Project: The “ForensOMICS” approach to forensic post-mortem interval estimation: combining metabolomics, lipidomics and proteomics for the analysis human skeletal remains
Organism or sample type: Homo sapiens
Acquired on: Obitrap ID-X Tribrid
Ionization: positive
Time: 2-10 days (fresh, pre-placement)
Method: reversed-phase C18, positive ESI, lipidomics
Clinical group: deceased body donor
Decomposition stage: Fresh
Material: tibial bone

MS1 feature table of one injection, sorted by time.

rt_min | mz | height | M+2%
7.19 | 864.6915 | 2.5e6 | -
7.19 | 913.6736 | 2.5e6 | -
7.19 | 1013.8045 | 2.3e6 | -
7.19 | 808.6289 | 2.2e6 | -
7.19 | 1040.8300 | 2.2e6 | -
7.19 | 827.6794 | 2.2e6 | -
7.19 | 838.6753 | 2.1e6 | -
7.19 | 782.6136 | 1.9e6 | -
7.19 | 812.6598 | 1.9e6 | -
7.19 | 832.6343 | 1.9e6 | -
7.19 | 633.5069 | 1.9e6 | -
7.19 | 985.7322 | 1.8e6 | -
7.19 | 995.7568 | 1.7e6 | -
7.19 | 984.8037 | 1.7e6 | -
7.19 | 780.6352 | 1.6e6 | -
7.19 | 957.7785 | 1.6e6 | -
7.19 | 1039.8209 | 1.5e6 | -
7.19 | 906.7009 | 1.5e6 | -
7.19 | 983.7155 | 1.4e6 | -
7.19 | 959.7182 | 1.4e6 | -
7.19 | 1005.7776 | 1.4e6 | -
7.19 | 852.6540 | 1.4e6 | -
7.19 | 884.7134 | 1.3e6 | -
7.19 | 785.6327 | 1.2e6 | -
7.19 | 1000.7995 | 1.2e6 | -
7.19 | 837.6627 | 1.2e6 | -
7.19 | 369.3527 | 1.2e6 | -
7.19 | 841.6947 | 1.1e6 | -
7.19 | 734.5942 | 1.0e6 | -
7.19 | 840.6531 | 1.0e6 | -
7.19 | 1030.7915 | 9.5e5 | -
7.19 | 842.6694 | 9.2e5 | -
7.19 | 820.6300 | 9.0e5 | -
7.19 | 968.1666 | 8.0e5 | -
7.19 | 1016.8070 | 7.6e5 | -
7.19 | 887.6589 | 7.3e5 | -
7.19 | 792.6357 | 6.6e5 | -
7.19 | 611.5251 | 5.9e5 | -
7.19 | 797.6688 | 5.8e5 | -
7.20 | 1008.8047 | 2.2e6 | -
7.20 | 753.4717 | 1.7e6 | -
7.20 | 887.6090 | 1.6e6 | -
7.20 | 659.5175 | 1.4e6 | -
7.20 | 854.7060 | 1.0e6 | -
7.20 | 871.6640 | 9.8e5 | -
7.20 | 797.4980 | 9.5e5 | -
7.20 | 1067.8518 | 9.3e5 | -
7.20 | 834.6113 | 9.3e5 | -
7.20 | 910.1246 | 8.7e5 | -
7.20 | 496.3853 | 8.4e5 | -
7.20 | 859.1039 | 8.1e5 | -
7.20 | 1032.8049 | 8.0e5 | -
7.20 | 768.6341 | 7.9e5 | -
7.20 | 811.6049 | 7.8e5 | -
7.20 | 709.9481 | 7.6e5 | -
7.20 | 878.6694 | 7.5e5 | -
7.20 | 819.5115 | 7.4e5 | -
7.20 | 822.6825 | 7.2e5 | -
7.20 | 898.6855 | 7.1e5 | -
7.20 | 581.7023 | 7.0e5 | -
7.20 | 557.4449 | 7.0e5 | -
7.20 | 627.4369 | 6.8e5 | -
7.20 | 672.5272 | 6.3e5 | -
7.21 | 665.4197 | 1.1e6 | -
7.21 | 1017.7555 | 8.9e5 | 66
7.21 | 663.4550 | 6.3e5 | -
7.22 | 816.6407 | 2.7e6 | -
7.22 | 790.5879 | 1.6e6 | -
7.22 | 865.5963 | 1.5e6 | -
7.22 | 696.5414 | 1.4e6 | -
7.22 | 584.4736 | 9.0e5 | -
7.22 | 672.4902 | 8.0e5 | -
7.22 | 466.4110 | 7.5e5 | -
7.22 | 740.6039 | 7.2e5 | -
7.22 | 855.6728 | 6.8e5 | -
7.22 | 596.5102 | 6.6e5 | -
7.22 | 779.6512 | 5.8e5 | -
7.23 | 811.6480 | 1.7e6 | -
7.23 | 897.6785 | 1.3e6 | -
7.23 | 1066.8482 | 1.3e6 | -
7.23 | 1043.7714 | 1.0e6 | -
7.23 | 1126.8305 | 7.1e5 | -
7.23 | 624.9574 | 6.3e5 | -
7.23 | 546.4864 | 6.2e5 | -
7.24 | 506.3935 | 6.2e5 | -
7.25 | 666.1317 | 7.1e5 | -
7.27 | 567.0276 | 6.1e5 | -
7.27 | 643.9085 | 5.4e5 | -
7.27 | 524.5043 | 2.2e6 | -
7.27 | 506.4938 | 2.0e6 | -
7.27 | 493.6512 | 6.1e5 | -
7.28 | 597.7518 | 9.2e5 | -
7.29 | 660.5231 | 6.1e5 | -
7.31 | 632.5251 | 6.2e5 | -
7.31 | 666.4670 | 5.5e5 | -
7.32 | 876.6604 | 2.1e6 | -
7.32 | 719.6069 | 1.5e6 | -
7.32 | 814.6748 | 9.6e5 | -
7.32 | 786.6430 | 9.4e5 | -
7.32 | 968.1662 | 9.3e5 | -
7.32 | 778.6198 | 8.5e5 | -
7.32 | 798.6813 | 8.0e5 | -
7.32 | 775.9864 | 7.9e5 | -
7.32 | 673.4965 | 6.9e5 | -
7.32 | 779.0498 | 6.9e5 | -
7.32 | 803.6000 | 6.7e5 | -
7.32 | 603.5353 | 6.6e5 | -
7.32 | 663.4551 | 6.5e5 | -
7.32 | 848.6972 | 6.0e5 | -
7.32 | 619.5304 | 5.7e5 | -
7.32 | 1044.7743 | 5.7e5 | -
7.32 | 771.6544 | 5.6e5 | -
7.33 | 509.6995 | 7.5e5 | -
7.33 | 804.6033 | 5.7e5 | -
7.34 | 987.7630 | 7.0e5 | -
7.34 | 523.0016 | 6.6e5 | -
7.35 | 770.6080 | 2.1e6 | -
7.35 | 923.6937 | 2.0e6 | -
7.35 | 966.7146 | 1.5e6 | -
7.35 | 923.6379 | 1.4e6 | -
7.35 | 1023.8258 | 1.4e6 | -
7.35 | 996.8081 | 1.3e6 | -
7.35 | 770.6504 | 1.1e6 | -
7.35 | 878.6706 | 1.0e6 | -
7.35 | 753.9734 | 8.2e5 | -
7.35 | 731.9611 | 7.3e5 | -
7.35 | 665.7976 | 7.2e5 | -
7.35 | 895.6630 | 7.1e5 | -
7.35 | 656.5312 | 6.6e5 | -
7.35 | 627.1024 | 6.6e5 | -
7.35 | 967.6635 | 5.5e5 | -
7.35 | 920.6879 | 1.6e6 | -
7.35 | 1050.8538 | 1.6e6 | -
7.35 | 796.6667 | 1.3e6 | -
7.35 | 684.5630 | 1.2e6 | -
7.35 | 628.5001 | 8.0e5 | -
7.35 | 665.9215 | 7.0e5 | -
7.35 | 1170.8560 | 6.9e5 | -
7.35 | 508.3263 | 6.8e5 | -
7.35 | 378.3591 | 5.5e5 | -
7.35 | 888.6126 | 5.4e5 | -
7.36 | 756.5489 | 2.3e6 | -
7.38 | 680.8068 | 5.9e5 | -
7.39 | 538.5197 | 1.1e6 | -
7.39 | 797.6693 | 8.0e5 | -
7.39 | 824.6972 | 7.9e5 | -
7.39 | 522.5978 | 6.2e5 | -
7.39 | 828.6838 | 5.6e5 | -
7.40 | 965.7086 | 2.5e6 | -
7.41 | 909.6232 | 6.9e5 | -
7.41 | 1001.7586 | 6.2e5 | -
7.41 | 538.0113 | 5.6e5 | -
7.43 | 740.6040 | 6.8e5 | -
7.43 | 866.5996 | 5.4e5 | -
7.44 | 1027.7763 | 8.6e5 | -
7.44 | 829.6157 | 7.5e5 | -
7.44 | 929.7418 | 7.0e5 | -
7.44 | 712.5723 | 6.2e5 | -
7.44 | 596.5096 | 5.7e5 | -
7.44 | 599.3801 | 5.3e5 | -
7.45 | 724.5715 | 6.0e5 | -
7.46 | 850.5531 | 7.5e5 | -
7.46 | 552.3523 | 5.4e5 | -
7.47 | 612.4271 | 6.7e5 | -
7.49 | 767.6217 | 5.5e5 | -
7.49 | 793.6370 | 6.6e5 | -
7.50 | 646.9712 | 7.5e5 | -
7.50 | 673.4951 | 5.4e5 | -
7.53 | 884.7170 | 2.0e6 | -
7.53 | 1022.8222 | 1.9e6 | -
7.53 | 941.7825 | 1.5e6 | -
7.53 | 826.6374 | 8.8e5 | -
7.53 | 849.6989 | 7.4e5 | -
7.53 | 824.6234 | 7.3e5 | -
7.53 | 797.9993 | 7.2e5 | -
7.53 | 878.6691 | 7.1e5 | -
7.53 | 629.4701 | 6.8e5 | -
7.53 | 886.7242 | 5.5e5 | -
7.53 | 757.0362 | 5.5e5 | -
7.54 | 783.6379 | 1.9e6 | -
7.54 | 851.6794 | 1.4e6 | -
7.54 | 792.6345 | 1.1e6 | -
7.54 | 764.6021 | 7.1e5 | -
7.54 | 748.5724 | 6.3e5 | -
7.54 | 798.6075 | 5.8e5 | -
7.55 | 665.7974 | 9.0e5 | -
7.55 | 1028.7794 | 7.1e5 | -
7.55 | 924.6412 | 7.0e5 | -
7.55 | 612.7616 | 6.2e5 | -
7.55 | 439.3832 | 5.7e5 | -
7.55 | 508.3261 | 6.6e5 | -
7.56 | 973.7867 | 2.5e6 | -
7.56 | 717.5233 | 6.9e5 | -
7.56 | 536.4039 | 6.4e5 | -
7.56 | 708.5777 | 6.2e5 | -
7.56 | 819.6538 | 6.2e5 | -
7.56 | 709.5152 | 6.1e5 | -
7.56 | 378.3588 | 5.6e5 | -
7.57 | 700.5716 | 1.8e6 | -
7.57 | 891.7102 | 1.7e6 | -
